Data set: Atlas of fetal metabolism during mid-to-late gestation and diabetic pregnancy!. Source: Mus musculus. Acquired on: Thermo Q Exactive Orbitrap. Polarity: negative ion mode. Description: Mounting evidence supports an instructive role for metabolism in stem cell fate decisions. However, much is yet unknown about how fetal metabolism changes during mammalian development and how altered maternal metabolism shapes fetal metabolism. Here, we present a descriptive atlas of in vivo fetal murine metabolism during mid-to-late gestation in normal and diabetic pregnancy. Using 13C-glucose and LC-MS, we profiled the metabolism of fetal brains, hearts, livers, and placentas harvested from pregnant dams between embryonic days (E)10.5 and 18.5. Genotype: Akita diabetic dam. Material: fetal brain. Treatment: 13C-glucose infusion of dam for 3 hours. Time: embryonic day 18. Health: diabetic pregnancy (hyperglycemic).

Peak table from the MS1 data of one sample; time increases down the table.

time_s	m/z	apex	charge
134	78.957	2.7e4	-
134	222.015	2.1e4	-
136	139.005	5.9e4	-
136	171.010	3.9e4	-
136	121.022	3.6e4	-
136	188.033	2.5e4	-
136	206.138	2.2e4	-
136	186.075	2.0e4	-
136	246.960	1.8e4	-
136	569.262	1.8e4	-
140	121.042	9.9e4	-
140	296.080	7.1e4	-
140	121.063	5.9e4	-
140	149.026	4.0e4	-
140	182.929	3.2e4	-
140	88.002	1.6e4	-
143	183.029	4.8e4	-
143	361.044	4.0e4	-
143	231.133	3.8e4	-
143	171.112	3.2e4	-
143	77.038	2.5e4	-
143	224.081	2.2e4	-
143	85.003	1.9e4	-
143	307.165	1.7e4	-
146	188.985	1.1e5	-
146	121.013	8.2e4	-
146	121.031	4.1e4	-
146	121.043	4.1e4	-
146	121.019	3.0e4	-
146	121.046	2.9e4	-
146	182.945	2.6e4	-
146	182.979	2.6e4	-
146	174.021	1.5e4	-
149	182.954	7.5e4	-
149	99.007	4.2e4	-
149	304.077	3.9e4	-
149	183.064	3.3e4	-
149	146.026	3.0e4	-
149	134.863	2.6e4	-
149	184.951	2.4e4	-
149	699.670	2.3e4	-
149	412.188	2.2e4	-
149	107.932	2.0e4	-
149	876.517	1.9e4	-
149	77.013	1.5e4	-
152	241.081	1.5e5	1
152	130.929	8.7e4	-
152	123.900	8.1e4	-
152	242.981	7.0e4	-
152	121.023	6.3e4	-
152	114.934	5.7e4	-
152	132.866	4.7e4	-
152	277.058	4.5e4	-
152	232.117	3.5e4	-
152	411.186	3.4e4	-
152	125.898	3.0e4	-
152	116.933	2.9e4	-
152	421.166	2.0e4	-
155	121.039	1.5e5	-
155	210.006	1.5e5	-
155	121.014	5.6e4	-
155	105.934	4.6e4	-
155	132.928	3.6e4	-
155	709.348	2.1e4	-
155	276.053	1.8e4	-
155	707.672	1.3e4	-
155	371.064	1.3e4	-
159	88.047	1.7e4	-
159	114.018	1.6e4	-
159	128.070	1.2e4	-
162	151.049	1.2e5	-
162	197.021	7.4e4	-
162	699.001	3.2e4	-
162	100.021	2.1e4	-
162	228.930	1.7e4	-
162	209.089	1.6e4	-
162	237.133	1.5e4	-
162	125.023	1.3e4	-
162	316.043	1.2e4	-
165	188.938	3.7e4	-
165	312.009	2.9e4	-
165	140.976	2.7e4	-
165	255.046	1.4e4	-
168	206.045	1.4e5	-
168	250.035	1.2e5	-
168	137.034	7.7e4	-
168	122.966	6.8e4	-
168	116.958	4.3e4	-
168	290.028	4.0e4	-
168	187.107	3.8e4	-
168	199.016	3.7e4	-
168	272.017	3.1e4	-
168	211.036	2.8e4	-
168	172.060	2.3e4	-
171	177.021	1.3e5	-
171	113.034	9.0e4	-
171	217.118	8.8e4	-
171	151.005	2.8e4	-
171	138.054	2.3e4	-
171	191.081	1.6e4	-
171	126.054	1.5e4	-
171	343.061	1.5e4	-
171	144.011	1.4e4	-
171	884.534	1.3e4	-
171	253.079	1.3e4	-
171	892.566	1.2e4	-
175	155.070	2.3e4	-
175	204.912	1.8e4	-
175	258.145	1.6e4	-
175	321.172	1.3e4	-
175	127.013	1.2e4	-
175	223.027	1.1e4	-
178	133.990	1.5e5	-
178	162.021	5.9e4	-
178	197.962	5.0e4	-
178	243.133	4.8e4	-
178	158.044	3.2e4	-
178	164.985	3.2e4	-
178	166.029	2.8e4	-
178	167.044	2.7e4	-
178	182.996	2.7e4	-
178	119.070	2.4e4	-
178	184.932	2.2e4	-
178	199.959	1.5e4	-
178	210.043	1.3e4	-
178	89.050	1.1e4	-
178	361.148	1.1e4	-
178	111.043	1.0e4	-
181	255.087	4.1e4	-
181	704.389	4.0e4	1
181	397.171	3.6e4	-
181	263.043	3.3e4	-
181	192.032	2.7e4	-
181	284.087	2.5e4	-
181	186.148	1.3e4	-
181	465.196	1.3e4	-
181	328.154	1.2e4	-
181	226.216	1.2e4	-
181	172.141	1.1e4	-
184	227.066	1.4e5	1
184	215.102	3.3e4	-
184	445.076	2.4e4	-
184	152.045	2.2e4	-
184	314.134	1.7e4	-
184	249.048	1.6e4	-
184	168.998	1.4e4	-
184	156.941	1.1e4	-
184	876.517	1.0e4	-
187	446.175	1.2e5	1
187	309.111	5.8e4	-
187	436.112	4.6e4	-
187	254.079	4.6e4	-
187	290.061	3.7e4	-
187	223.074	3.7e4	-
187	259.013	3.4e4	-
187	222.076	3.3e4	-
187	136.990	3.2e4	-
187	310.114	3.0e4	-
187	218.017	2.7e4	-
187	252.086	2.2e4	-
187	218.086	2.2e4	-
187	261.042	2.1e4	-
187	220.935	2.0e4	-
187	171.076	1.8e4	-
187	281.088	1.8e4	-
187	256.076	1.6e4	-
187	218.146	1.4e4	-
187	177.090	1.1e4	-
190	163.070	6.4e4	-
190	218.093	3.3e4	-
190	182.044	2.3e4	-
190	346.047	1.4e4	-
190	438.109	1.4e4	-
190	218.058	1.1e4	-
193	149.045	5.0e4	-
193	184.967	4.6e4	-
193	218.136	3.8e4	-
193	282.101	1.5e4	-
193	445.197	1.4e4	-
193	325.106	1.3e4	-
193	244.098	9.4e3	-
197	163.016	6.3e4	-
197	215.066	5.4e4	-
197	456.233	3.9e4	-
197	179.033	3.6e4	-
197	146.080	3.5e4	-
197	216.069	1.9e4	-
197	208.027	1.7e4	-
197	218.116	1.6e4	-
197	218.123	1.5e4	-
197	321.079	1.5e4	-
197	136.006	1.4e4	-
197	186.039	1.4e4	-
197	206.948	1.3e4	-
200	198.953	4.7e4	-
200	451.171	3.8e4	-
200	459.193	2.2e4	-
200	219.099	2.0e4	-
200	182.941	2.0e4	-
200	344.144	1.4e4	-
